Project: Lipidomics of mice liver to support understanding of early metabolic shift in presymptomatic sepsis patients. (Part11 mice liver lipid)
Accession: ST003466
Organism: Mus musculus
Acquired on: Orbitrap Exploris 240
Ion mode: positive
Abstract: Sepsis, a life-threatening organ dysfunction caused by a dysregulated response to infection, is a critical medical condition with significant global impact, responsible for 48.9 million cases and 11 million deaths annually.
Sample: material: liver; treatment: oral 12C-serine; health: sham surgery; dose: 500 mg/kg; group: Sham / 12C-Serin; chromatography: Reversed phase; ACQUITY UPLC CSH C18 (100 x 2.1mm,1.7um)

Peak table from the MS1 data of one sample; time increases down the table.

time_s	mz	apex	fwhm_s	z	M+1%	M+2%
629	999.465	1.7e6	12	-	-	-
629	371.101	1.3e6	9	-	-	-
629	225.043	1.1e6	12	-	-	-
629	361.026	9.3e5	7	-	-	-
629	415.037	8.9e5	7	-	-	-
629	250.076	8.7e5	12	-	-	-
629	1049.301	7.8e5	10	-	-	-
629	223.064	6.5e5	8	-	-	-
630	285.010	2.5e6	8	-	-	-
630	268.978	2.5e6	10	-	-	-
630	1000.111	2.1e6	10	-	-	-
630	1039.315	1.5e6	18	-	-	-
630	788.029	1.5e6	6	-	-	-
630	627.534	1.3e6	8	-	-	-
630	983.264	1.2e6	11	-	-	-
630	751.561	1.1e6	10	-	-	-
630	249.826	9.5e5	11	-	-	-
630	249.819	9.3e5	7	-	-	-
630	1182.291	7.9e5	9	-	-	-
630	357.067	6.9e5	11	-	-	-
630	1012.304	1.7e6	12	-	-	-
630	356.070	1.5e6	8	-	-	-
630	807.509	1.5e6	10	-	-	-
630	999.076	9.6e5	7	-	-	-
630	875.492	8.5e5	12	-	-	-
630	227.449	8.0e5	8	-	-	-
630	250.068	7.5e5	8	-	-	-
630	784.584	5.3e5	8	-	-	-
631	963.251	3.1e6	11	-	-	-
631	706.496	2.3e6	8	1	64	-
631	308.026	1.5e6	10	-	-	-
631	792.543	1.4e6	11	-	-	-
631	1171.801	1.2e6	9	-	-	-
632	999.114	2.3e6	10	-	-	-
632	745.556	1.6e6	15	-	-	-
632	812.518	1.5e6	16	-	-	-
632	1024.304	1.3e6	10	-	-	-
632	787.529	1.2e6	12	-	-	-
632	748.585	1.1e6	6	1	47	-
632	1024.217	9.0e5	10	-	-	-
632	1398.991	8.7e5	7	-	-	-
632	1050.303	7.2e5	6	-	-	-
632	711.521	7.0e5	5	-	-	-
633	764.575	3.2e6	10	1	61	-
633	750.559	1.9e6	10	-	-	-
633	1000.073	9.9e5	4	-	-	-
633	1342.927	6.7e5	4	-	-	-
633	266.999	6.2e5	3	-	-	-
633	1014.305	1.1e6	10	-	-	-
634	1399.993	7.6e5	5	-	-	-
634	666.463	7.3e5	7	-	-	-
634	724.534	1.1e6	12	-	-	-
634	300.145	6.0e5	156	-	-	-
634	694.496	5.9e5	6	-	-	-
634	759.572	4.1e5	8	-	-	-
635	796.622	6.7e5	10	-	-	-
635	929.249	5.3e5	6	-	-	-
635	956.281	4.6e5	7	-	-	-
635	537.535	3.7e5	8	-	-	-
636	701.410	3.0e6	11	1	49	21
636	982.312	3.4e5	6	-	-	-
636	766.581	3.3e5	4	-	-	-
638	816.551	4.8e5	10	1	58	-
638	1104.262	2.8e5	5	-	-	-
640	820.623	6.4e5	14	-	-	-
640	1016.259	5.9e5	9	1	53	24
640	1010.251	3.0e5	7	-	-	-
640	791.615	2.6e5	16	-	-	-
641	949.198	3.6e5	9	-	-	-
641	1195.220	2.8e5	9	-	-	-
641	951.199	2.6e5	9	-	-	-
642	989.235	1.4e6	11	1	47	16
642	1040.307	7.6e5	7	1	96	-
642	1043.297	4.2e5	7	1	65	34
643	1012.262	1.6e6	8	1	96	88
643	540.535	4.4e5	11	1	39	-
643	1011.251	3.9e5	7	-	-	-
644	790.611	5.5e5	16	-	-	-
644	825.619	6.7e5	18	1	34	-
647	824.616	1.2e6	18	-	-	-
649	862.631	3.2e5	17	-	-	-
651	608.525	5.2e5	11	1	42	-
651	1042.328	3.1e5	11	-	-	-
652	822.637	3.3e5	14	1	61	-
652	866.250	3.1e5	9	-	-	-
652	862.251	1.5e6	10	1	84	72
652	856.151	3.7e5	12	-	-	-
653	613.481	5.5e5	10	-	-	-
653	876.266	5.1e5	11	1	86	65
653	629.454	4.6e5	9	-	-	-
653	817.193	4.3e5	10	-	-	-
653	857.148	3.6e5	9	-	-	-
653	617.514	3.1e5	10	1	51	-
653	912.216	3.0e5	11	1	66	37
654	720.590	1.7e6	13	1	40	15
654	676.588	1.3e6	10	1	55	13
654	910.216	4.1e5	10	-	-	-
654	690.603	2.9e5	8	-	-	-
654	662.572	2.7e6	10	1	45	15
654	865.250	5.6e5	10	-	-	-
654	788.518	4.6e5	12	1	46	-
654	855.150	4.5e5	11	-	-	-
654	828.506	4.0e5	11	1	42	-
655	766.536	1.5e6	12	1	50	-
655	1107.170	4.0e5	15	1	63	33
655	1256.002	3.9e5	6	1	80	47
655	850.490	3.4e5	12	-	-	-
655	834.598	3.0e6	10	1	58	-
655	850.573	6.2e5	7	1	56	19
655	371.240	5.5e5	14	1	19	-
655	911.219	4.1e5	11	-	-	-
655	819.192	2.8e5	11	-	-	-
655	817.644	2.6e5	9	-	-	-
656	794.608	6.6e5	11	1	49	-
656	1104.173	5.6e5	15	1	97	90
656	818.195	3.1e5	11	-	-	-
656	782.503	2.7e5	11	1	47	-
657	1160.231	2.6e5	13	1	82	99
657	896.570	4.0e5	13	1	60	28
658	812.717	3.8e5	6	-	-	-
659	752.559	1.0e6	12	1	49	14
660	839.635	7.8e5	17	1	30	-
660	771.572	5.4e5	14	-	-	-
660	880.242	3.2e5	10	1	60	-
661	776.559	9.3e5	12	1	50	-
662	838.630	1.4e6	18	-	-	-
662	878.243	4.4e5	10	1	76	-
665	670.188	2.3e6	10	1	67	51
666	774.253	1.1e6	11	1	74	55
667	746.606	2.1e6	18	-	-	-
667	968.206	1.4e6	11	1	90	85
667	997.237	2.9e5	9	-	-	-
667	996.236	2.6e5	9	-	-	-
669	747.609	9.8e5	18	-	-	-
669	971.205	7.5e5	11	1	54	26
669	1088.250	4.4e5	27	1	66	40
669	1086.249	4.4e5	26	-	-	-
671	1072.234	1.5e6	23	1	106	94
671	1100.266	1.3e6	24	1	106	106
671	1087.251	4.6e5	26	-	-	-
672	800.617	1.7e6	19	1	50	14
675	824.616	3.2e6	14	1	54	15
676	806.569	4.1e5	14	-	-	-
676	784.585	3.9e5	3	1	42	-
676	1148.307	3.4e5	12	1	109	-
676	850.251	4.1e5	19	1	80	63
680	1222.325	3.0e5	13	1	106	-
682	819.192	5.7e5	11	-	-	-
683	857.148	1.4e6	11	-	-	-
683	817.193	8.6e5	11	-	-	-
683	877.268	4.8e5	11	1	80	47
684	818.194	7.4e5	11	-	-	-
685	862.251	2.7e6	12	1	83	68
685	855.149	2.0e6	10	1	73	-
685	839.217	2.0e6	11	1	37	12
685	858.148	8.7e5	10	1	56	21
685	876.267	5.8e5	12	-	-	-
685	820.193	2.9e5	11	1	45	-
686	712.289	3.0e6	9	1	61	43
686	282.905	3.9e5	131	-	-	-
690	1058.256	5.7e5	13	1	101	104
694	796.622	6.4e5	14	1	55	12
694	999.635	5.9e5	13	1	67	52
694	686.572	1.9e6	10	1	43	-
695	679.470	3.0e6	11	1	50	17
695	984.237	1.7e6	13	1	94	86
696	782.569	9.2e5	16	1	51	-
696	774.253	9.2e5	19	-	-	-
696	700.588	6.9e5	10	1	54	-
698	660.552	7.8e5	17	-	-	-
698	775.254	7.0e5	19	1	78	40
698	688.583	3.4e5	13	-	-	-
698	1012.265	3.2e5	14	-	-	-
700	1104.266	3.5e5	18	1	51	21
700	661.559	3.5e5	12	1	28	-
701	1100.266	9.8e5	17	1	101	103
702	795.573	3.0e5	11	-	-	-
705	794.569	6.3e5	12	-	-	-
706	1072.234	1.1e6	19	1	96	86
706	792.551	2.6e5	13	1	56	-
706	1045.204	4.0e6	17	1	92	57
706	770.569	2.7e6	12	1	48	15
706	1086.248	2.9e5	18	-	-	-
707	1044.204	3.8e6	18	-	-	-
708	706.489	4.8e5	14	-	-	-
708	713.591	3.1e5	14	-	-	-
708	1087.249	3.0e5	18	1	99	-
709	684.557	1.6e6	15	1	50	-
710	689.512	1.3e6	13	1	47	-
710	705.486	9.5e5	13	-	-	-
711	960.361	3.5e5	11	1	95	86
712	712.588	5.9e5	15	-	-	-
714	1134.255	4.0e5	13	1	109	-
715	838.632	1.3e6	14	1	60	18
715	752.559	1.0e6	13	1	48	13
720	788.269	8.2e5	11	1	74	57
722	862.632	1.8e6	13	1	53	20
722	772.621	4.1e5	17	-	-	-
722	1076.272	2.7e5	11	-	-	-
722	785.653	1.8e6	14	1	51	15
722	759.637	8.3e5	13	1	52	12
724	782.569	1.2e6	13	1	45	-
724	1012.268	3.2e6	12	-	-	-
724	1014.267	2.8e6	13	1	62	-
725	1005.166	1.2e6	11	-	-	-
725	1007.165	1.1e6	11	1	58	-
725	1040.298	8.8e5	13	1	102	87
725	1026.281	8.7e5	12	1	96	96
725	949.200	3.2e5	10	1	88	72
726	989.187	4.1e5	11	-	-	-
726	1013.269	3.2e6	12	-	-	-
726	1016.266	9.5e5	13	1	48	21
726	990.191	4.7e5	11	-	-	-
726	936.269	3.4e5	11	-	-	-
727	1006.167	1.0e6	12	-	-	-
727	991.186	4.7e5	12	1	73	-
728	784.580	2.9e5	18	-	-	-
728	908.238	2.6e6	12	1	86	78
729	762.601	2.7e6	15	1	47	14
730	964.301	2.8e5	10	1	83	-
732	1101.266	1.3e6	12	1	89	64
732	288.922	4.3e5	131	-	-	-
732	1086.249	3.2e5	12	1	87	84
733	1044.204	4.0e6	13	1	101	99
733	1072.233	7.8e5	13	1	97	90
734	1100.266	1.2e6	13	-	-	-
734	741.266	5.1e5	11	-	-	-
735	740.265	6.7e5	11	-	-	-
736	610.221	1.4e6	13	1	60	43
736	1134.254	1.1e6	12	1	107	-
736	742.264	3.4e5	11	1	58	39
737	1163.285	4.5e5	12	1	98	59
737	1162.284	3.6e5	11	-	-	-
738	1190.316	4.8e5	11	1	100	98
741	836.257	4.2e5	15	1	46	-
744	834.258	6.4e5	15	1	85	-
747	584.525	5.4e5	11	1	47	-
747	838.632	4.8e5	11	-	-	-
748	670.262	8.1e5	10	-	-	-
748	605.454	5.2e5	9	1	39	-
748	942.285	3.2e5	9	-	-	-
749	1010.325	5.0e5	9	1	76	-
750	668.263	2.0e6	11	1	67	-
750	938.284	9.4e5	10	1	90	77
750	589.480	7.2e5	11	1	49	-
750	671.263	4.2e5	10	1	34	-
750	839.635	3.0e5	14	-	-	-
750	953.360	2.9e5	11	-	-	-
750	948.361	3.0e6	12	-	-	-
751	1072.234	7.6e5	11	1	107	102
751	933.324	7.0e5	10	-	-	-
751	892.206	6.5e5	11	-	-	-
751	893.206	6.2e5	10	1	76	-
751	655.470	3.6e6	10	1	45	-
751	662.572	2.2e6	8	1	42	-
751	811.669	1.8e6	12	1	52	13
751	919.310	7.4e5	11	-	-	-
751	817.212	6.7e5	10	1	52	-
751	299.062	6.6e5	10	1	30	-
751	937.345	4.3e5	10	1	65	-
751	906.314	3.3e5	10	1	73	-
751	788.522	2.7e5	9	-	-	-
752	815.213	8.2e5	10	-	-	-
752	872.569	3.6e5	13	-	-	-
752	1086.247	2.9e5	12	-	-	-
752	1049.207	2.7e5	7	-	-	-
752	1088.250	2.6e5	12	1	71	-
753	949.361	2.5e6	12	1	86	51
753	1100.265	1.1e6	11	1	94	93
753	676.587	6.9e5	12	1	56	-
753	359.028	3.4e5	10	-	-	-
753	934.343	1.2e6	10	1	76	74
753	816.215	6.9e5	8	-	-	-
753	355.070	5.6e5	11	1	36	-
753	657.472	5.4e5	9	-	-	-
754	810.598	1.5e6	14	1	42	-
754	915.229	4.4e5	11	1	62	-
754	268.978	2.8e5	12	-	-	-
755	202.078	2.3e6	14	1	13	-
755	203.086	5.8e5	12	-	-	-
755	826.632	4.8e5	14	1	57	-
755	758.569	3.1e5	21	-	-	-
755	1087.250	2.9e5	9	-	-	-
755	285.010	2.7e5	8	-	-	-
756	913.232	1.0e6	14	-	-	-
756	785.653	7.5e5	15	1	58	-
758	964.301	1.2e6	11	-	-	-
758	914.231	5.9e5	14	-	-	-
759	965.302	1.3e6	11	1	83	54
763	1009.165	4.8e5	13	-	-	-
765	681.485	8.6e5	19	-	-	-
765	990.190	6.3e5	13	-	-	-
765	992.186	5.5e5	10	-	-	-
765	1030.281	4.7e5	13	1	46	25
765	688.587	4.5e5	17	1	64	-
766	1011.252	5.3e5	13	-	-	-
766	743.193	4.9e5	12	1	56	28
766	1010.252	4.8e5	11	-	-	-
767	660.556	1.7e6	17	1	46	-
767	610.541	1.3e6	12	-	-	-
767	989.187	5.2e5	9	-	-	-
767	682.488	3.6e5	18	1	41	-
768	665.511	1.2e6	17	1	41	12
768	818.279	9.6e5	12	1	63	56
768	741.195	8.5e5	11	-	-	-
768	742.196	6.7e5	11	-	-	-
768	632.474	2.6e5	12	1	33	-
768	796.585	5.8e5	14	1	53	-
769	616.499	4.2e5	12	-	-	-
774	350.892	3.6e5	129	-	-	-
776	566.551	2.9e5	13	-	-	-
776	820.585	2.9e5	16	1	57	23
777	838.632	3.8e6	17	1	55	-
782	1005.166	1.6e6	9	1	90	93
782	991.187	1.4e6	8	1	59	34
782	990.186	1.3e6	7	-	-	-
782	989.188	1.1e6	7	-	-	-
783	1026.283	1.8e6	8	-	-	-
783	967.211	8.0e5	8	-	-	-
783	1017.265	6.7e5	9	-	-	-
783	864.648	6.0e5	20	1	54	-
783	1011.326	3.0e5	16	-	-	-
784	1015.267	2.8e6	8	-	-	-
784	1027.284	1.9e6	8	1	83	58
784	686.572	3.9e5	8	1	46	-
784	1050.154	3.5e5	5	-	-	-
784	971.207	3.4e5	8	1	69	-
784	1065.132	2.9e5	6	-	-	-
784	1075.233	9.4e5	6	1	64	31
784	877.161	5.0e5	7	1	64	72
784	1089.249	4.5e5	7	1	51	-
784	1051.153	4.0e5	7	1	65	49
784	1066.133	3.4e5	8	1	100	71
784	1149.307	3.2e5	7	1	98	60
784	1148.309	2.7e5	6	-	-	-
785	908.238	2.6e6	6	1	84	71
785	1072.236	1.6e6	7	1	103	-
785	1049.209	6.1e5	8	1	42	-
785	1105.263	4.1e5	6	-	-	-
786	685.435	2.8e5	6	-	-	-
786	720.537	2.7e5	5	-	-	-
787	575.503	1.8e6	5	1	38	-
787	1192.316	1.7e6	10	1	67	-
787	313.274	1.5e6	5	-	-	-
787	593.514	1.1e6	4	1	32	-
787	337.274	1.1e6	5	-	-	-
787	666.603	1.1e6	4	-	-	-
787	677.466	9.3e5	5	1	49	-
787	1311.250	6.9e5	5	1	128	78
787	745.454	5.9e5	5	-	-	-
787	683.483	5.8e5	5	-	-	-
787	1258.186	4.7e5	5	1	50	-
787	1118.224	4.6e5	5	1	111	89
787	1195.313	4.5e5	4	-	-	-
787	1224.325	3.7e5	4	1	57	-
787	1117.226	3.0e5	3	-	-	-
787	614.484	2.6e5	6	-	-	-
788	802.285	2.3e6	3	1	72	58
788	834.257	1.6e6	5	1	83	76
788	1256.188	1.1e6	4	-	-	-
788	680.480	9.9e5	6	-	-	-
788	1058.257	9.1e5	6	-	-	-
788	1255.188	8.3e5	5	-	-	-
788	1162.287	7.7e5	5	1	95	94
788	776.574	6.2e5	2	-	-	-
788	925.271	4.4e5	7	-	-	-
788	304.300	3.0e5	12	-	-	-
788	1222.250	3.0e5	4	-	-	-
788	758.567	2.9e5	5	-	-	-
788	685.204	2.9e5	4	-	-	-
788	813.441	2.8e5	4	-	-	-
788	651.145	2.4e6	3	-	-	-
788	708.511	1.3e6	6	-	-	-
788	800.271	7.1e5	3	-	-	-
788	740.220	5.0e5	2	-	-	-
788	796.182	4.7e5	3	-	-	-
788	1176.295	4.4e5	5	1	99	-
788	526.431	3.8e5	10	-	-	-
789	652.146	1.6e6	3	-	-	-
789	1254.281	9.6e5	3	-	-	-
789	840.648	1.9e6	8	-	-	-
789	841.651	1.9e6	6	-	-	-
790	774.568	1.5e6	3	-	-	-
791	308.026	2.7e6	5	-	-	-
791	1098.321	2.4e6	5	-	-	-
791	738.546	2.4e6	4	-	-	-
791	268.082	2.2e6	4	-	-	-
791	445.120	2.0e6	5	-	-	-
791	429.089	2.0e6	3	-	-	-
791	789.575	1.9e6	4	-	-	-
791	268.332	1.9e6	4	-	-	-
791	225.043	1.8e6	3	-	-	-
791	227.448	1.8e6	4	-	-	-
791	268.323	1.8e6	5	-	-	-
791	268.581	1.7e6	5	-	-	-
791	745.548	1.7e6	8	-	-	-
791	268.831	1.5e6	3	-	-	-
791	268.573	1.4e6	4	-	-	-
791	723.532	1.2e6	20	-	-	-
791	388.394	3.4e6	24	1	25	-
